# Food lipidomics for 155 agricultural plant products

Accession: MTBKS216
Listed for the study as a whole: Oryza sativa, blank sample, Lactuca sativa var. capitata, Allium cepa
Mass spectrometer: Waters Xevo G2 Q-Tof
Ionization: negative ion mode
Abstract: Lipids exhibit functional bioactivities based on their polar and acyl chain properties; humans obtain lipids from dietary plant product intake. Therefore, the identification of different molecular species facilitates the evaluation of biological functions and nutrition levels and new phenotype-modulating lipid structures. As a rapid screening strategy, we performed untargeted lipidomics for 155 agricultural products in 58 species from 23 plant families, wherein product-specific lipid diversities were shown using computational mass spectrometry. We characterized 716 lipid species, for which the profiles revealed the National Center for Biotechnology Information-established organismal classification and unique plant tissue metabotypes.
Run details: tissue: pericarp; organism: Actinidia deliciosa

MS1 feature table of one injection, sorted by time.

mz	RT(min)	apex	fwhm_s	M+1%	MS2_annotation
176.843	4.33	1.2e3	7	-
133.015	4.33	6.8e2	7	-
819.549	4.33	1.0e3	7	-
111.008	4.33	8.9e2	9	-
818.548	4.35	6.6e2	7	-
532.447	4.36	1.1e3	5	-
740.526	4.37	9.9e3	5	49	PE 36:3, C41H76NO8P [M-H]-
828.577	4.38	9.2e3	9	47
832.610	4.38	6.8e2	6	-
768.557	4.40	7.6e2	6	34
845.569	4.40	6.1e2	9	-
820.548	4.41	5.8e2	7	-
830.583	4.42	1.4e3	8	-
989.650	4.42	1.3e3	5	57
191.020	4.43	1.1e3	6	-
846.573	4.44	6.2e2	8	-
990.647	4.45	7.3e2	4	-
479.412	4.45	3.7e3	3	32
435.421	4.45	2.2e3	4	26
802.564	4.45	8.6e2	5	-
854.595	4.45	5.9e2	5	-
951.514	4.46	5.6e3	4	89
716.526	4.46	1.3e3	5	-
696.465	4.46	7.3e2	11	-
825.571	4.46	9.2e2	3	-
968.510	4.46	8.0e2	2	54
812.559	4.46	6.7e2	5	-
814.550	4.48	7.1e2	4	-
826.562	4.48	1.2e3	7	58
816.572	4.48	5.8e2	4	-
804.572	4.50	9.7e2	11	-
433.369	4.51	1.3e5	5	32	C28H49O3-
867.745	4.51	8.3e3	3	62	C56H99O6-
496.364	4.51	3.9e3	5	37
158.975	4.51	2.0e3	7	-
389.378	4.51	9.8e2	4	-
814.564	4.54	6.0e2	7	-
754.536	4.58	7.8e2	4	53
863.623	4.58	6.7e2	4	-
176.845	4.59	1.1e3	8	-
671.468	4.60	1.5e3	13	-
693.453	4.60	1.2e3	13	-
191.019	4.60	1.5e3	21	-
846.633	4.60	1.1e3	2	59
691.431	4.60	9.6e2	1	-
742.540	4.61	6.5e3	4	41
178.843	4.63	1.5e3	10	-
180.837	4.63	1.2e3	3	-
693.441	4.63	7.4e2	4	-
804.598	4.64	6.5e2	1	-
830.594	4.65	4.3e3	9	45
176.845	4.65	9.1e2	2	-
133.014	4.65	6.0e2	4	-
367.359	4.67	1.0e4	4	32
368.361	4.67	3.0e3	4	-
697.486	4.67	9.4e2	11	-
581.528	4.68	5.8e3	4	38
571.495	4.68	7.0e2	4	32
695.474	4.69	1.5e3	3	-
598.519	4.69	1.4e3	4	-
670.451	4.71	6.2e2	8	-
828.587	4.72	9.7e2	2	-
178.839	4.72	1.4e3	2	-
176.842	4.72	1.1e3	4	-
671.465	4.73	1.2e3	11	-
696.471	4.73	7.1e2	3	-
832.588	4.73	5.8e2	2	-
821.556	4.74	7.1e2	2	32
447.384	4.75	6.3e3	4	45
828.578	4.76	8.2e2	3	-
501.395	4.78	1.4e3	3	41
831.588	4.78	8.0e2	6	-
768.555	4.79	2.7e3	5	48
697.482	4.79	8.4e2	5	-
860.647	4.80	8.3e3	4	43	C47H90NO12-
852.620	4.80	2.4e3	5	-
851.620	4.80	1.8e3	4	-
877.636	4.81	4.5e3	5	52
691.424	4.81	6.2e2	2	-
814.642	4.82	4.9e3	4	54
974.620	4.82	2.4e3	4	56
850.619	4.83	3.8e3	5	-
180.838	4.84	7.3e2	8	-
176.842	4.84	9.7e2	3	-
912.610	4.84	7.2e2	4	65
976.629	4.84	5.8e2	5	-
471.379	4.86	5.9e2	2	-
693.444	4.87	7.9e2	7	-
828.591	4.87	7.0e2	3	-
109.040	4.87	6.7e2	13	-
180.836	4.88	5.9e2	2	-
697.477	4.90	7.5e2	5	-
507.442	4.90	1.6e3	5	41
671.464	4.90	1.3e3	5	-
463.456	4.90	9.4e2	2	-
464.449	4.90	7.4e2	1	-
693.455	4.90	6.6e2	3	44
178.842	4.91	1.4e3	12	-
669.448	4.91	1.0e3	3	-
176.843	4.92	1.2e3	17	-
381.372	4.92	5.8e2	2	-
633.556	4.92	7.0e2	5	-
180.836	4.94	7.5e2	2	-
697.482	4.95	8.7e2	5	41
693.453	4.95	7.2e2	12	44
178.841	4.95	1.5e3	9	-
832.610	4.95	9.6e2	4	40
859.627	4.95	6.4e2	3	-
842.627	4.95	1.1e3	5	42
996.710	4.99	8.0e2	4	-
461.399	5.00	9.7e4	5	34	C30H53O3-
923.808	5.00	7.1e3	4	67	C60H107O6-
996.699	5.00	7.9e2	5	-
524.396	5.02	6.3e3	5	30
621.382	5.02	2.0e3	5	40
499.379	5.02	7.7e2	4	-
158.975	5.03	2.1e3	8	20
782.572	5.03	5.8e2	3	70
864.639	5.04	1.7e3	7	53
546.420	5.04	9.5e2	4	-
988.643	5.04	6.1e2	7	-
828.656	5.04	2.4e3	5	48
891.649	5.04	1.9e3	4	58
191.018	5.04	1.1e3	12	-
989.635	5.04	8.8e2	6	-
874.663	5.05	2.8e3	5	52
144.884	5.09	7.6e2	2	-
770.563	5.11	7.5e2	2	-
695.466	5.13	1.3e3	3	-
178.842	5.14	1.7e3	15	-
626.548	5.14	1.6e3	4	47
671.464	5.15	1.1e3	9	-
599.532	5.15	8.1e2	3	-
609.558	5.15	5.8e3	4	42
697.471	5.15	7.3e2	6	-
723.540	5.15	8.0e2	3	-
697.483	5.17	7.0e2	12	54
653.587	5.17	7.5e2	4	-
109.040	5.17	5.9e2	8	-
669.452	5.18	1.1e3	5	-
883.538	5.18	3.4e3	5	-
695.467	5.18	8.1e2	6	-
715.586	5.18	2.0e3	5	49
698.595	5.18	1.9e3	5	48
688.565	5.18	1.5e3	4	66
812.572	5.18	1.3e3	3	-
191.018	5.19	1.2e3	7	-
653.598	5.19	6.4e2	5	-
884.544	5.20	2.1e3	5	-
813.564	5.21	7.2e2	3	24
395.389	5.22	8.1e3	4	29
396.391	5.22	2.0e3	4	-
885.543	5.24	7.0e2	3	-
180.841	5.24	9.4e2	8	-
937.538	5.24	8.1e2	1	71
998.722	5.24	7.5e2	3	54
693.448	5.24	7.3e2	4	-
1004.646	5.25	7.0e2	2	-
940.644	5.25	8.7e2	5	55
956.673	5.25	6.7e2	1	-
475.415	5.26	5.1e3	4	34
888.678	5.27	7.9e3	5	61	C49H94NO12-
927.704	5.27	7.1e2	4	-
1022.512	5.27	6.1e2	2	49
905.667	5.28	4.7e3	5	51
878.649	5.28	4.4e3	5	64
1002.657	5.28	2.6e3	5	59
842.671	5.29	4.5e3	4	68
529.427	5.29	2.3e3	5	-
956.663	5.29	7.6e2	3	-
180.841	5.32	6.5e2	3	-
191.019	5.35	1.0e3	12	-
671.458	5.36	7.6e2	2	-
299.197	5.37	6.0e2	3	-
499.417	5.38	3.8e3	4	43
535.472	5.38	1.8e3	4	55
491.487	5.38	1.2e3	4	-
176.845	5.38	9.8e2	2	-
695.460	5.39	7.9e2	6	-
133.014	5.39	5.9e2	4	-
180.839	5.39	9.9e2	7	-
671.468	5.40	7.2e2	11	38
697.486	5.40	7.0e2	5	-
696.461	5.41	6.0e2	2	-
158.975	5.42	1.1e3	4	-
667.601	5.43	6.4e2	2	-
984.651	5.43	6.1e2	4	-
860.641	5.44	1.4e3	4	-
682.594	5.44	8.0e2	3	-
730.602	5.44	7.3e2	3	-
704.571	5.44	5.9e2	1	-
712.612	5.44	1.6e3	4	56
702.579	5.44	1.4e3	4	-
887.658	5.44	1.0e3	4	-
827.590	5.44	8.7e2	2	41
529.426	5.44	5.8e2	2	-
870.666	5.45	1.8e3	4	61
729.599	5.45	1.5e3	4	-
861.641	5.45	5.7e2	3	-
695.469	5.45	7.8e2	7	-
888.671	5.46	6.2e2	2	-
178.842	5.46	2.0e3	46	-
826.588	5.46	1.0e3	4	-
861.657	5.46	5.7e2	3	-
902.689	5.51	3.2e3	5	-
856.686	5.51	2.1e3	6	63
919.687	5.51	1.2e3	8	63
894.673	5.51	1.2e3	6	-
552.427	5.52	7.4e3	6	26
902.700	5.52	2.5e3	7	71
892.659	5.52	1.8e3	4	50
574.453	5.52	7.1e2	6	-
489.431	5.54	1.4e5	5	37	C32H57O3-
979.870	5.54	1.1e4	5	71	C64H115O6-
879.637	5.54	2.9e3	6	80
649.416	5.54	2.9e3	6	49
158.975	5.54	1.9e3	11	17
982.888	5.54	8.8e2	6	22
100.933	5.58	1.8e3	9	-
176.843	5.62	1.1e3	48	-
669.453	5.62	6.2e2	14	-
699.498	5.63	5.8e2	3	-
637.588	5.65	2.1e3	3	52
898.641	5.65	1.2e3	4	47
873.622	5.65	7.9e2	7	-
871.624	5.66	1.7e3	6	-
881.652	5.67	9.2e3	5	63
1025.731	5.68	6.5e2	4	77
728.628	5.68	5.9e2	3	-
872.631	5.68	9.0e2	4	-
716.599	5.69	2.2e3	5	43
680.622	5.69	2.1e3	4	63
694.455	5.69	7.5e2	3	-
840.603	5.70	1.5e3	5	-
726.628	5.71	3.4e3	4	46
743.617	5.71	3.2e3	4	52
898.650	5.71	5.8e2	2	-
841.605	5.72	8.7e2	1	-
1030.695	5.74	1.2e3	5	-
916.711	5.74	3.2e3	5	47
933.702	5.75	2.0e3	5	65
423.422	5.76	8.6e3	4	29
424.421	5.76	2.5e3	5	-
906.682	5.76	1.9e3	5	63
1031.690	5.76	6.9e2	4	44
870.696	5.78	1.6e3	5	-
824.615	5.79	6.9e2	5	-
503.448	5.81	6.2e3	5	46
566.439	5.81	7.5e2	2	-
557.460	5.83	1.5e3	3	46
871.625	5.83	1.1e3	5	60
881.653	5.84	3.9e3	4	63
495.476	5.84	1.0e3	3	36
424.420	5.84	6.4e2	1	-
873.632	5.85	6.1e2	2	-
191.022	5.86	8.1e2	2	-
180.840	5.87	8.9e2	15	-
728.639	5.87	8.7e2	3	-
745.634	5.87	7.1e2	4	-
718.623	5.87	5.9e2	5	-
695.465	5.88	6.4e2	3	-
528.451	5.90	3.4e3	6	-
740.650	5.92	8.8e2	2	70
1027.747	5.92	8.1e2	3	76
710.635	5.92	7.4e2	4	-
527.448	5.93	7.2e3	6	-
854.631	5.93	6.5e2	4	-
694.639	5.95	7.9e2	5	-
883.667	5.96	6.4e3	5	-
874.647	5.96	8.6e2	8	-
900.662	5.97	1.1e3	6	61
875.640	5.98	7.5e2	5	-
884.672	5.99	4.4e3	6	30
873.636	5.99	1.1e3	3	-
176.843	5.99	1.1e3	13	-
671.473	5.99	5.8e2	9	-
900.651	5.99	1.2e3	4	41
930.724	5.99	6.6e2	4	-
931.720	6.00	8.5e2	2	-
299.201	6.01	6.0e2	2	-
839.646	6.01	7.8e2	3	-
920.694	6.01	6.3e2	4	-
158.975	6.03	1.2e3	24	-
857.652	6.05	2.8e3	5	80
580.456	6.05	2.6e3	4	28
677.448	6.05	1.3e3	3	34
1035.932	6.05	9.2e2	3	70
517.463	6.06	6.2e4	4	39	C34H61O3-
580.461	6.06	2.5e3	4	-
437.438	6.06	6.8e2	5	-
847.627	6.06	6.4e2	5	-
869.560	6.11	4.2e3	5	81
884.658	6.11	7.7e2	6	-
873.644	6.12	6.1e2	3	64
176.845	6.13	7.6e2	4	-
1005.736	6.15	6.7e2	3	-
176.841	6.15	5.7e2	3	-
180.841	6.16	6.4e2	4	-
1003.747	6.16	2.4e3	4	79
859.667	6.17	6.8e3	5	63
849.631	6.17	1.6e3	3	48
851.645	6.17	8.5e2	3	-
877.659	6.18	6.3e2	7	-
868.635	6.18	7.7e2	4	-
744.632	6.19	9.6e2	3	47
861.671	6.19	1.8e3	4	19
754.656	6.19	1.7e3	5	-
1030.777	6.19	1.4e3	3	36
724.640	6.20	8.5e2	2	25
771.650	6.20	1.2e3	3	56
111.008	6.21	6.2e2	3	-
876.653	6.22	1.1e3	4	-
1029.763	6.22	1.6e3	5	75
886.682	6.24	2.7e3	5	-
109.040	6.24	6.6e2	14	-
875.656	6.25	8.4e2	2	-
517.457	6.25	6.5e2	3	-
1441.923	6.25	6.0e2	6	72
885.679	6.25	4.9e3	4	-
875.638	6.25	1.1e3	4	-
902.665	6.25	7.7e2	5	64
1441.889	6.26	5.8e2	2	-
887.689	6.27	1.0e3	4	21
191.020	6.27	1.0e3	2	-
451.451	6.32	6.2e3	5	34
531.477	6.34	1.5e3	4	-
669.441	6.34	5.7e2	1	34
176.844	6.34	1.1e3	11	-
180.839	6.34	7.4e2	8	-
671.461	6.35	6.2e2	5	-
199.807	6.37	6.2e2	1	-
1005.763	6.40	1.7e3	4	68
1005.752	6.41	1.8e3	4	66
109.040	6.42	6.8e2	4	-
671.459	6.42	5.9e2	3	-
555.477	6.43	6.2e3	6	55
557.482	6.46	5.8e2	6	-
178.839	6.46	1.8e3	2	-
1031.775	6.48	7.3e2	2	-
176.844	6.49	1.2e3	7	-
885.675	6.51	1.1e3	4	66
885.685	6.52	9.5e2	4	75
176.847	6.54	8.6e2	1	-
197.807	6.55	6.2e2	2	-
1033.779	6.55	6.1e2	3	-
545.493	6.58	7.5e3	5	38	C36H65O3-
763.602	6.59	5.4e3	5	50
608.489	6.59	7.7e2	4	42
191.021	6.59	8.2e2	6	-
158.976	6.61	1.2e3	30	-
887.694	6.62	3.3e3	4	44
889.699	6.64	6.9e2	5	-
877.670	6.64	6.7e2	4	-
695.458	6.64	6.5e2	2	-
180.840	6.67	7.6e2	12	-
1446.941	6.72	6.5e2	2	97
158.976	6.73	1.2e3	19	-
176.844	6.73	1.0e3	18	-
671.460	6.73	6.3e2	3	-
1446.961	6.75	5.8e2	3	-
180.839	6.77	9.5e2	4	-
1033.783	6.79	7.1e2	4	-
695.464	6.80	6.5e2	7	-
479.483	6.86	1.2e3	3	-
191.021	6.87	6.1e2	3	-
142.880	6.90	7.3e2	2	-
583.506	6.94	1.7e3	2	-
178.841	6.95	1.6e3	2	-
176.845	6.96	9.8e2	1	-
583.510	6.97	1.4e3	2	-
178.842	7.02	1.5e3	12	-
180.840	7.05	9.8e2	6	-
191.021	7.07	6.1e2	3	-
176.843	7.08	1.0e3	8	-
915.726	7.10	6.3e2	3	-
109.042	7.15	7.4e2	4	-
299.204	7.17	6.0e2	9	-
176.844	7.21	1.2e3	2	-
109.039	7.22	9.2e2	2	-
176.845	7.27	1.0e3	3	-
180.839	7.30	7.5e2	10	-
195.809	7.36	7.0e2	3	-
176.843	7.37	1.2e3	13	-
833.694	7.37	6.8e2	2	-
178.843	7.40	1.8e3	17	-
802.670	7.44	7.2e2	2	22
801.674	7.44	1.2e3	4	44
109.042	7.44	7.6e2	3	-
299.199	7.45	6.0e2	4	-
109.038	7.46	7.7e2	2	-
799.661	7.55	2.3e3	4	43
695.458	7.59	7.2e2	3	-
320.717	7.59	6.7e2	3	-
180.839	7.61	1.1e3	5	-
109.040	7.62	7.8e2	3	-
109.042	7.68	7.3e2	3	-
299.202	7.69	6.6e2	3	-
191.021	7.70	6.6e2	2	-
195.812	7.70	6.0e2	4	-
180.839	7.73	8.3e2	4	-
